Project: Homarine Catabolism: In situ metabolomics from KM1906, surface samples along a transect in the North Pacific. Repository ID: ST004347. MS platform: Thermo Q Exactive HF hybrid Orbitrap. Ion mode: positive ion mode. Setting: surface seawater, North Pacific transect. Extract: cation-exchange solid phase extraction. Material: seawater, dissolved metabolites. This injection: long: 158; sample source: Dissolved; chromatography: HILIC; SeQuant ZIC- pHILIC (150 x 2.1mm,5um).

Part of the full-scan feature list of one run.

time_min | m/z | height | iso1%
14.82 | 279.903 | 1.4e4 | -
14.84 | 218.936 | 5.8e4 | -
14.84 | 478.866 | 4.9e4 | -
14.84 | 120.973 | 2.4e4 | -
14.84 | 186.944 | 2.0e4 | -
14.84 | 556.842 | 1.7e4 | -
14.84 | 294.973 | 1.6e4 | -
14.84 | 375.938 | 1.5e4 | -
14.84 | 116.082 | 1.5e4 | -
14.87 | 77.039 | 3.5e4 | -
14.89 | 315.921 | 1.7e4 | -
14.89 | 140.143 | 1.5e4 | -
14.89 | 139.075 | 1.5e4 | -
14.90 | 300.885 | 3.3e4 | -
14.90 | 356.881 | 3.3e4 | -
14.90 | 475.894 | 3.0e4 | -
14.90 | 178.986 | 2.5e4 | -
14.90 | 381.881 | 1.7e4 | -
14.90 | 275.928 | 1.7e4 | -
14.90 | 423.869 | 1.4e4 | -
14.90 | 72.045 | 1.4e4 | -
14.92 | 358.201 | 1.6e4 | -
14.92 | 480.860 | 1.6e4 | -
14.93 | 77.039 | 2.9e4 | -
14.93 | 228.105 | 1.4e4 | -
14.95 | 193.002 | 2.0e4 | -
14.95 | 212.165 | 1.6e4 | -
14.95 | 107.967 | 1.5e4 | -
14.95 | 179.064 | 1.4e4 | -
14.97 | 168.946 | 6.2e4 | -
14.97 | 240.918 | 2.5e4 | -
14.97 | 174.113 | 1.7e4 | -
14.97 | 364.867 | 1.6e4 | -
14.97 | 183.161 | 1.4e4 | -
15.01 | 141.047 | 1.6e4 | -
15.03 | 294.952 | 4.8e4 | -
15.03 | 241.059 | 1.6e4 | -
15.03 | 579.867 | 1.5e4 | -
15.03 | 379.903 | 1.4e4 | -
15.04 | 230.175 | 1.9e4 | -
15.04 | 452.881 | 1.5e4 | -
15.06 | 261.121 | 2.0e4 | -
15.06 | 124.041 | 1.4e4 | -
15.08 | 682.799 | 1.7e4 | -
15.08 | 132.077 | 1.5e4 | -
15.08 | 416.374 | 1.5e4 | -
15.09 | 77.039 | 3.5e4 | -
15.09 | 185.154 | 1.5e4 | -
15.12 | 60.058 | 4.7e4 | -
15.12 | 202.144 | 1.5e4 | -
15.12 | 107.061 | 1.4e4 | -
15.14 | 416.862 | 1.5e4 | -
15.14 | 288.290 | 1.4e4 | -
15.15 | 398.913 | 3.2e4 | -
15.15 | 250.051 | 2.5e4 | -
15.15 | 234.134 | 2.0e4 | -
15.15 | 460.855 | 1.9e4 | -
15.15 | 124.041 | 1.9e4 | -
15.15 | 506.854 | 1.7e4 | -
15.15 | 126.092 | 1.4e4 | -
15.17 | 123.067 | 3.0e4 | -
15.17 | 340.349 | 1.6e4 | -
15.19 | 123.081 | 1.5e4 | -
15.19 | 426.884 | 1.4e4 | -
15.22 | 552.871 | 2.7e4 | -
15.22 | 139.988 | 2.7e4 | -
15.22 | 207.018 | 1.7e4 | -
15.22 | 678.827 | 1.6e4 | -
15.22 | 520.355 | 1.5e4 | -
15.23 | 397.916 | 5.2e4 | -
15.23 | 172.097 | 1.7e4 | -
15.23 | 101.079 | 1.5e4 | -
15.23 | 217.159 | 1.4e4 | -
15.25 | 537.166 | 1.5e4 | -
15.26 | 354.051 | 2.0e4 | -
15.26 | 169.086 | 1.7e4 | -
15.26 | 183.138 | 1.5e4 | -
15.26 | 155.118 | 1.5e4 | -
15.28 | 77.039 | 3.3e4 | -
15.28 | 124.041 | 2.1e4 | -
15.28 | 369.135 | 1.6e4 | -
15.28 | 604.821 | 1.5e4 | -
15.33 | 166.050 | 1.8e4 | -
15.33 | 357.098 | 1.5e4 | -
15.33 | 158.118 | 1.4e4 | -
15.34 | 591.923 | 1.9e4 | -
15.34 | 547.916 | 1.9e4 | -
15.34 | 364.867 | 1.7e4 | -
15.42 | 212.212 | 1.6e4 | -
15.44 | 476.891 | 2.0e4 | -
15.44 | 109.076 | 1.7e4 | -
15.45 | 230.248 | 1.5e4 | -
15.47 | 334.090 | 1.6e4 | -
15.47 | 277.098 | 1.5e4 | -
15.48 | 86.097 | 1.8e4 | -
15.48 | 97.051 | 1.6e4 | -
15.48 | 108.045 | 1.6e4 | -
15.48 | 451.928 | 1.5e4 | -
15.50 | 107.061 | 1.7e4 | -
15.50 | 180.102 | 1.5e4 | -
15.55 | 127.087 | 1.5e4 | -
15.56 | 77.039 | 3.6e4 | -
15.56 | 522.873 | 3.3e4 | -
15.56 | 124.042 | 1.7e4 | -
15.56 | 358.201 | 1.5e4 | -
15.56 | 520.356 | 1.5e4 | -
15.58 | 159.065 | 1.8e4 | -
15.59 | 583.838 | 1.7e4 | -
15.59 | 324.907 | 1.6e4 | -
15.59 | 109.065 | 1.5e4 | -
15.61 | 362.929 | 2.8e4 | -
15.61 | 124.041 | 1.5e4 | -
15.61 | 136.076 | 1.4e4 | -
15.62 | 596.879 | 3.0e4 | -
15.64 | 173.081 | 1.7e4 | -
15.69 | 519.901 | 1.4e4 | -
15.72 | 469.938 | 6.9e4 | -
15.72 | 393.958 | 2.6e4 | -
15.72 | 674.856 | 1.5e4 | -
15.73 | 381.881 | 1.5e4 | -
15.75 | 660.816 | 1.8e4 | -
15.75 | 151.097 | 1.5e4 | -
15.75 | 150.091 | 1.5e4 | -
15.77 | 130.061 | 2.2e4 | -
15.77 | 494.939 | 1.5e4 | -
15.77 | 229.199 | 1.5e4 | -
15.77 | 651.890 | 1.5e4 | -
15.78 | 495.935 | 2.8e4 | -
15.78 | 129.091 | 1.4e4 | -
15.78 | 416.374 | 1.4e4 | -
15.81 | 166.065 | 1.5e4 | -
15.84 | 210.196 | 1.5e4 | -
15.86 | 597.878 | 1.7e4 | -
15.86 | 124.041 | 1.5e4 | -
15.86 | 174.113 | 1.4e4 | -
15.88 | 417.957 | 2.0e4 | -
15.88 | 115.051 | 1.8e4 | -
15.88 | 622.875 | 1.5e4 | -
15.89 | 444.895 | 2.9e4 | -
15.89 | 626.846 | 2.0e4 | -
15.89 | 188.128 | 1.9e4 | -
15.89 | 354.051 | 1.5e4 | -
15.89 | 314.147 | 1.4e4 | -
15.91 | 70.041 | 2.4e4 | -
15.91 | 97.051 | 2.1e4 | -
15.91 | 501.889 | 1.8e4 | -
15.91 | 106.066 | 1.6e4 | -
15.91 | 213.278 | 1.6e4 | -
15.92 | 96.056 | 5.1e4 | -
15.92 | 85.051 | 4.2e4 | -
15.92 | 77.039 | 3.9e4 | -
15.92 | 137.057 | 2.6e4 | -
15.92 | 149.117 | 1.6e4 | -
15.92 | 107.061 | 1.5e4 | -
15.92 | 136.112 | 1.5e4 | -
15.92 | 82.053 | 1.4e4 | -
15.92 | 138.091 | 1.4e4 | -
15.92 | 105.070 | 1.4e4 | -
15.94 | 513.946 | 2.3e4 | -
15.94 | 84.045 | 2.1e4 | -
15.94 | 86.097 | 1.8e4 | -
15.94 | 127.087 | 1.7e4 | -
15.94 | 84.081 | 1.7e4 | -
15.94 | 451.928 | 1.7e4 | -
15.94 | 135.067 | 1.6e4 | -
15.94 | 73.077 | 1.6e4 | -
15.95 | 120.056 | 4.1e4 | -
15.95 | 124.041 | 1.6e4 | -
15.97 | 578.868 | 3.6e4 | -
15.97 | 435.951 | 2.9e4 | -
15.97 | 159.022 | 2.7e4 | -
15.97 | 499.894 | 2.0e4 | -
15.97 | 144.081 | 2.0e4 | -
15.97 | 404.859 | 1.8e4 | -
15.97 | 521.876 | 1.6e4 | -
15.97 | 426.884 | 1.6e4 | -
15.97 | 674.856 | 1.6e4 | -
15.97 | 209.154 | 1.6e4 | -
15.97 | 179.064 | 1.5e4 | -
15.99 | 213.077 | 1.5e4 | -
16.00 | 215.164 | 1.5e4 | -
16.02 | 357.973 | 2.8e4 | -
16.02 | 89.060 | 1.8e4 | -
16.02 | 277.098 | 1.6e4 | -
16.02 | 599.853 | 1.4e4 | -
16.03 | 500.890 | 3.9e4 | -
16.05 | 392.960 | 4.4e4 | -
16.05 | 577.871 | 2.2e4 | -
16.05 | 104.107 | 1.6e4 | -
16.06 | 356.280 | 1.7e4 | -
16.06 | 182.027 | 1.5e4 | -
16.08 | 366.917 | 1.8e4 | -
16.09 | 470.938 | 2.3e4 | -
16.09 | 246.099 | 2.0e4 | -
16.09 | 97.085 | 1.4e4 | -
16.13 | 313.984 | 4.1e4 | -
16.14 | 202.144 | 1.7e4 | -
16.14 | 462.147 | 1.7e4 | -
16.16 | 140.143 | 1.7e4 | -
16.17 | 395.920 | 5.7e4 | -
